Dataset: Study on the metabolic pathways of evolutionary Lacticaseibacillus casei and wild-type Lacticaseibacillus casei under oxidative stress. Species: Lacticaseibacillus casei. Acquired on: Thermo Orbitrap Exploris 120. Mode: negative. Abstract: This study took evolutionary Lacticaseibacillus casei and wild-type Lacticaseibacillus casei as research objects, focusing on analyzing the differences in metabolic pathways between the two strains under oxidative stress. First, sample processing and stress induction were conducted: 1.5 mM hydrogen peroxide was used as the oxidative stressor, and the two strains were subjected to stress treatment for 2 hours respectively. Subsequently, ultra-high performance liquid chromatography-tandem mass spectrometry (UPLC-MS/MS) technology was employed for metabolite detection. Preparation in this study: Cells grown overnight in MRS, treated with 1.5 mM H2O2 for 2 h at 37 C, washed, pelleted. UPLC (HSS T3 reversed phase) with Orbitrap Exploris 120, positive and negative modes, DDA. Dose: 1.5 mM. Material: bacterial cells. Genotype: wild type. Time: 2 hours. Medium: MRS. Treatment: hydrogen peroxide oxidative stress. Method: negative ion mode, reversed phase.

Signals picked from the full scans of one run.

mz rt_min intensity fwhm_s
245.114 2.98 4.3e6 2
328.152 2.99 5.3e6 2
517.227 2.99 4.6e6 1
274.141 3.00 4.1e6 2
428.215 3.00 3.4e6 2
550.216 3.00 1.3e7 2
673.269 3.01 1.1e7 2
469.242 3.02 6.9e6 2
601.267 3.03 3.5e6 3
527.247 3.04 9.7e6 2
781.422 3.04 4.8e6 2
616.311 3.04 4.7e6 3
486.221 3.04 4.7e7 3
600.264 3.04 5.9e6 3
909.375 3.04 4.0e6 2
442.231 3.05 9.4e6 3
227.140 3.05 7.5e6 3
227.104 3.05 5.5e6 2
272.162 3.06 8.5e6 2
374.157 3.07 9.2e6 2
426.236 3.07 5.9e6 2
543.279 3.07 5.4e6 2
117.056 3.07 1.0e7 2
609.265 3.07 3.9e6 2
144.067 3.08 5.3e6 2
316.152 3.08 4.3e6 2
391.162 3.08 4.6e6 3
762.342 3.08 1.0e7 2
89.024 3.09 2.8e7 6
529.263 3.09 6.1e6 2
302.136 3.10 7.0e6 2
412.220 3.10 4.7e6 4
428.215 3.11 9.2e6 2
495.258 3.11 4.6e6 2
554.295 3.12 1.3e7 2
458.226 3.12 6.3e6 2
709.246 3.12 3.7e6 2
221.093 3.13 8.1e6 2
742.339 3.13 5.2e6 3
284.125 3.13 4.2e6 2
582.253 3.13 3.5e6 3
284.162 3.14 5.5e6 3
227.104 3.15 4.9e7 2
203.083 3.15 2.2e7 2
455.215 3.15 5.3e6 2
407.173 3.15 5.0e6 1
753.343 3.16 7.8e6 3
582.290 3.16 4.7e6 2
198.033 3.17 1.3e7 2
592.230 3.17 4.4e6 2
520.205 3.17 2.5e7 2
590.258 3.18 4.3e6 2
89.024 3.19 2.7e7 3
525.268 3.19 6.9e6 2
784.151 3.19 5.3e6 3
208.062 3.19 5.2e6 2
291.099 3.20 8.4e6 2
181.051 3.20 7.5e6 2
355.162 3.20 6.4e6 2
449.204 3.20 3.5e6 2
489.203 3.20 1.6e7 2
506.237 3.20 6.8e6 2
880.454 3.20 4.5e6 2
845.381 3.21 4.4e6 2
683.337 3.21 3.7e6 3
655.259 3.21 8.4e6 2
533.237 3.21 6.7e6 2
438.200 3.22 5.8e6 2
653.327 3.22 6.1e6 4
89.024 3.23 2.7e7 8
462.200 3.24 5.6e6 2
468.210 3.25 4.6e6 2
846.365 3.25 4.0e6 3
558.279 3.26 8.7e6 2
772.349 3.26 3.7e6 2
328.152 3.27 1.5e7 2
604.248 3.27 9.5e6 2
642.311 3.27 9.4e6 2
672.337 3.27 1.0e7 2
576.271 3.27 8.1e6 2
227.104 3.28 1.5e7 2
703.306 3.28 1.1e7 2
671.338 3.28 4.9e6 2
872.439 3.29 3.6e6 2
610.321 3.31 7.1e6 2
584.305 3.31 6.2e6 2
453.199 3.31 3.2e7 2
286.177 3.32 1.5e7 2
583.274 3.32 7.5e6 2
681.359 3.33 8.9e6 2
505.198 3.34 7.2e6 2
527.284 3.34 4.0e6 2
602.284 3.35 1.1e7 2
583.310 3.35 8.5e6 2
740.396 3.36 9.5e6 2
523.253 3.37 1.4e7 2
553.300 3.37 5.3e6 2
610.321 3.37 5.1e6 2
945.434 3.37 4.4e6 2
794.370 3.38 3.9e6 3
